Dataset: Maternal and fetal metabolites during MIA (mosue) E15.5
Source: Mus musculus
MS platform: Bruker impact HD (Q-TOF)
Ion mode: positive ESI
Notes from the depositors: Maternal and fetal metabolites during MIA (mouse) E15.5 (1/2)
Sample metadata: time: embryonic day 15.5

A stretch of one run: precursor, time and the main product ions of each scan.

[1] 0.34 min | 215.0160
mass: 96.0913 125.9835 137.0323 158.0363 165.0019 168.9166 169.9512 172.9727 174.9902 186.0869 192.9997 195.0161 207.0382 211.0116 215.0165
rel_int: 3 3 5 8 9 4 4 3 9 5 20 5 7 23 100

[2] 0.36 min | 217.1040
mass: 100.9885 101.0046 142.0366 143.9865 159.0643 165.0149 165.0593 171.0130 174.9939 183.0222 192.9865 193.0041 195.0183 201.0328 209.0314 211.0132 217.1036
rel_int: 4 2 3 3 6 3 1 3 11 3 3 9 3 5 3 3 100

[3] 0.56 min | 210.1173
mass: 86.0967 89.0605 131.0698 132.1007 133.1042 145.0182 163.0208 166.0036 181.0265 183.0216 187.0075 187.8866 201.0437
rel_int: 48 10 7 100 9 7 14 7 9 8 4 5 6

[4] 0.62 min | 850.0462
mass: 152.0580 203.9652 225.9321 236.9545 243.9418 259.9601 297.9323 299.9345 338.3581 438.8810 506.8028 520.4164 543.9492 545.8338 563.9671 571.1529 639.4728 675.9736 683.7980 693.9882 735.4306 754.2070 808.0020 808.9672 809.0043 810.0124 847.9327 850.0507
rel_int: 11 21 9 7 10 7 7 16 8 8 7 11 9 8 7 7 8 11 8 8 8 8 100 10 16 7 19 57

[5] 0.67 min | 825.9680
mass: 165.9460 175.0676 199.0069 263.9047 278.8073 299.9309 317.9434 335.9068 347.9610 353.9071 358.8782 428.9566 449.7558 515.9022 542.3344 561.9198 562.9498 564.7552 581.9383 583.8895 667.2650 683.5237 691.3751 693.9523 711.9455 822.0190 822.9725 825.9652
rel_int: 6 7 5 6 6 5 6 7 9 8 7 5 6 7 7 5 5 9 17 7 6 14 7 11 12 5 5 100

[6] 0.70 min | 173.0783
mass: 84.9593 86.9597 88.9549 121.0100 142.9874 143.0394 143.9982 149.9664 150.0157 155.0735 155.1067 162.0058 162.9980 167.9525 173.0783
rel_int: 16 4 1 2 4 3 3 3 2 3 2 4 2 2 100

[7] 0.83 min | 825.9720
mass: 115.0342 211.9456 226.9550 227.9007 245.8949 247.8879 263.9060 272.9325 284.8958 333.9560 379.9369 433.9504 451.8931 469.9239 535.9623 545.9482 581.9347 583.9219 602.8745 613.7690 614.2612 631.7793 677.9728 695.8925 711.9355 822.0214 822.0436 825.9678
rel_int: 8 7 8 9 14 8 13 7 6 7 6 8 7 12 7 6 20 8 6 6 11 7 7 7 10 9 9 100

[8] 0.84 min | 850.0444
mass: 115.0330 235.9692 239.0277 311.0511 348.0544 518.8305 543.9788 563.9650 626.7783 638.7288 644.6595 656.9973 685.2419 687.8268 698.0976 720.7184 727.1205 754.7370 755.7393 807.9190 807.9951 808.0660 808.9321 808.9839 809.0320 847.9628 850.0537
rel_int: 9 6 6 4 5 10 7 17 6 6 8 6 7 4 6 5 5 6 4 6 100 5 4 6 5 4 58

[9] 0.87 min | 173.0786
mass: 84.9589 93.0156 102.9679 125.9828 127.0472 129.9933 142.9768 143.9959 144.9690 144.9874 150.0097 168.0304 173.0794
rel_int: 14 4 3 5 5 3 6 6 3 3 3 3 100

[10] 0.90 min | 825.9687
mass: 115.0349 119.9871 227.9285 243.9403 245.8862 247.9360 251.1608 308.8946 335.9030 351.9987 357.8969 397.3050 432.9460 439.9939 449.9049 546.8429 561.9631 579.9822 640.9557 693.9301 693.9911 702.5624 738.3558 756.8818 780.2558 822.2122 823.0181 825.9593
rel_int: 13 11 8 7 23 10 10 7 11 10 9 8 10 7 11 11 9 9 8 11 9 10 7 9 10 12 15 100

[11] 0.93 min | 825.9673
mass: 247.8746 259.9297 266.8843 346.3415 356.4360 366.0508 392.8800 405.9105 469.9158 471.9243 474.8997 476.8401 532.3322 561.9257 581.9272 595.5068 661.9249 672.8154 673.9429 684.2192 688.8361 708.0096 712.3590 730.8625 771.9730 822.0197 823.9803 825.9651
rel_int: 10 6 7 6 8 6 7 7 12 6 6 12 6 10 6 6 10 6 6 9 6 6 6 6 11 6 6 100

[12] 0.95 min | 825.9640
mass: 241.9409 244.8844 247.9269 261.9067 263.9055 265.9019 272.9316 312.9604 436.8008 449.9149 469.8957 469.9200 470.9637 486.2708 495.0159 498.9500 517.7697 526.2836 582.9384 583.9692 598.8461 628.2914 638.7659 645.7627 693.9780 695.8564 749.5958 825.9655
rel_int: 8 7 17 10 13 15 8 9 8 9 11 16 13 10 23 10 17 9 9 16 9 13 8 11 8 8 9 100

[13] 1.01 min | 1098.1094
mass: 82.9437 115.0333 132.0822 160.0760 161.0809 176.9808 177.0077 177.0293 177.1028 178.0987 180.9481 182.9525 195.0145 391.7962 539.4623 572.9286 583.0276 610.4950 660.9490 679.5463 732.7258 769.6381 793.1802 841.7344 894.6414 906.1775 922.0052 923.9683
rel_int: 3 4 4 100 19 4 7 3 93 8 4 8 4 5 3 5 3 3 4 4 3 5 3 3 3 4 18 3

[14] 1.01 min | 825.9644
mass: 152.0567 209.9568 247.8839 247.9363 271.9283 303.9460 335.9053 338.9001 358.8931 411.0586 447.9288 480.9671 512.8082 526.7212 571.7901 581.9344 583.9260 604.7368 622.8349 647.6499 653.9891 692.2137 693.9412 694.9460 735.7996 822.0173 823.0232 825.9665
rel_int: 8 7 6 6 7 5 7 6 14 10 5 6 11 6 9 17 13 8 5 7 10 5 9 6 6 24 6 100

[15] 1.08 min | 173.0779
mass: 84.9587 109.0983 125.9867 131.0700 133.9791 136.9408 143.9960 145.0046 150.0148 156.9632 161.9948 162.0169 173.0786
rel_int: 25 10 4 5 5 5 8 6 11 3 6 6 100

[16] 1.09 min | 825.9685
mass: 131.0064 145.0279 201.9146 203.9108 232.9189 233.8984 234.9653 238.9615 263.9013 320.2319 337.9129 339.9632 360.8832 360.9563 377.2650 434.8487 467.9085 512.7653 555.6208 578.7614 579.9459 581.9308 689.5956 693.9451 712.9884 821.9576 824.0601 825.9658
rel_int: 4 5 4 5 5 5 7 4 5 5 4 8 5 5 5 6 5 5 6 5 5 5 5 13 5 6 5 100

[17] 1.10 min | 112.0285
mass: 93.0202 99.0218 106.0284 107.0294 112.0293
rel_int: 23 11 24 16 100

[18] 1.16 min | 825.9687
mass: 155.0678 245.9487 247.8938 319.9432 337.9072 351.9391 374.9167 451.8530 466.8415 469.9066 553.9183 557.9739 563.3840 579.7748 581.9302 582.9086 583.9186 603.0862 616.8611 668.4797 673.9479 677.9733 693.9490 709.7660 822.0023 823.0081 823.0627 825.9701
rel_int: 7 7 8 9 5 5 8 7 7 8 4 5 4 4 4 5 7 6 7 4 5 7 16 7 5 6 7 100

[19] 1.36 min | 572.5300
mass: 131.0000 227.0613 227.9254 245.9441 247.9363 292.8739 312.9908 339.2166 358.9236 375.8807 396.2083 432.9100 434.8905 437.9746 482.1149 482.8029 526.5101 527.4896 535.5261
rel_int: 7 10 6 7 14 9 12 6 15 15 15 16 6 9 11 7 100 5 13

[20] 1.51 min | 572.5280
mass: 130.9917 219.0170 295.0684 321.9215 346.9975 359.0283 392.7906 403.8749 413.1255 419.4752 451.4890 452.8722 453.8274 456.0616 467.0461 468.5399 488.9362 504.8611 526.5029 527.0294 566.9275
rel_int: 9 13 14 10 19 10 8 13 8 11 25 9 9 6 9 11 12 7 100 10 8

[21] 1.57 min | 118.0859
mass: 85.9483 118.0852
rel_int: 11 100

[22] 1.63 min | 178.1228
mass: 79.0557 91.0515 101.0015 117.0808 119.0477 122.0205 130.0470 130.9953 144.9417 149.0141 152.9632 158.9921 167.0262 168.0250 178.1235
rel_int: 2 1 4 2 13 2 2 1 1 8 2 1 4 2 100

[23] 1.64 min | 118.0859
mass: 106.0271 113.0347 118.0844
rel_int: 11 11 100

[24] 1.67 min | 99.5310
mass: 77.9999 87.0047 88.0153 90.0078 96.0090 97.0271
rel_int: 24 100 28 12 93 28

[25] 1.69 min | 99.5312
mass: 77.9992 87.0033 88.0220 90.9884 96.0091 97.0283
rel_int: 23 87 10 26 100 42

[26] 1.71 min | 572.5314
mass: 96.0790 131.0018 149.0107 169.0559 222.9844 262.8992 327.0073 338.9750 339.9321 346.2992 405.0024 431.9341 434.9585 442.4848 442.8367 475.5443 484.2282 504.5107 526.5039 526.8351 527.0138 527.2328 527.5122 531.4991 532.0059 542.4968 553.5128 561.5352
rel_int: 12 32 12 9 10 10 14 9 12 11 11 12 11 25 10 13 9 15 100 13 53 9 14 12 28 11 9 14

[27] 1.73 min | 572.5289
mass: 101.9320 150.9608 151.0096 167.0213 195.0353 217.0626 252.9283 277.1868 282.8936 329.8286 351.3305 351.9894 399.0247 437.9639 451.0002 462.4986 473.4719 477.5479 496.9178 526.4420 526.5082 527.0045 527.4990 527.9902 531.5048 532.0070 535.5140 543.4903
rel_int: 9 8 10 10 8 8 6 7 7 8 9 7 7 8 7 7 9 7 8 7 100 33 7 7 7 7 14 7

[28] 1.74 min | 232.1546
mass: 84.9607 85.0177 123.0034 131.0718 137.0027 143.0150 144.9786 175.0142 182.9848 186.1300 187.0043 206.8916 210.1282 232.1557
rel_int: 8 8 13 10 8 9 9 6 8 6 4 13 8 100

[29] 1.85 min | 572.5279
mass: 85.8955 104.9805 149.0116 171.0741 216.1537 237.9360 244.9583 261.9564 287.0444 344.0517 364.9493 367.1603 385.3324 395.3412 398.9141 406.8911 424.9604 442.8902 454.9299 479.9964 509.0029 526.3619 526.5060 526.9940 531.5118 535.5066 556.5153 565.9676
rel_int: 6 6 9 8 8 6 6 7 14 8 7 6 7 7 8 6 7 7 9 7 9 11 100 17 6 12 7 9

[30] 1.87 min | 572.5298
mass: 112.9935 131.0018 176.0234 232.9194 256.9656 258.9680 270.9953 271.8556 289.8868 302.1616 304.9374 321.3212 330.8524 390.9098 412.9034 433.4013 451.4950 462.4904 472.9470 492.4946 511.9085 526.5106 527.0220 528.5230 530.7289 530.9019 535.5091 565.9685
rel_int: 11 6 7 9 8 9 11 6 6 6 7 6 10 6 7 6 11 7 7 10 7 100 13 6 8 8 8 6
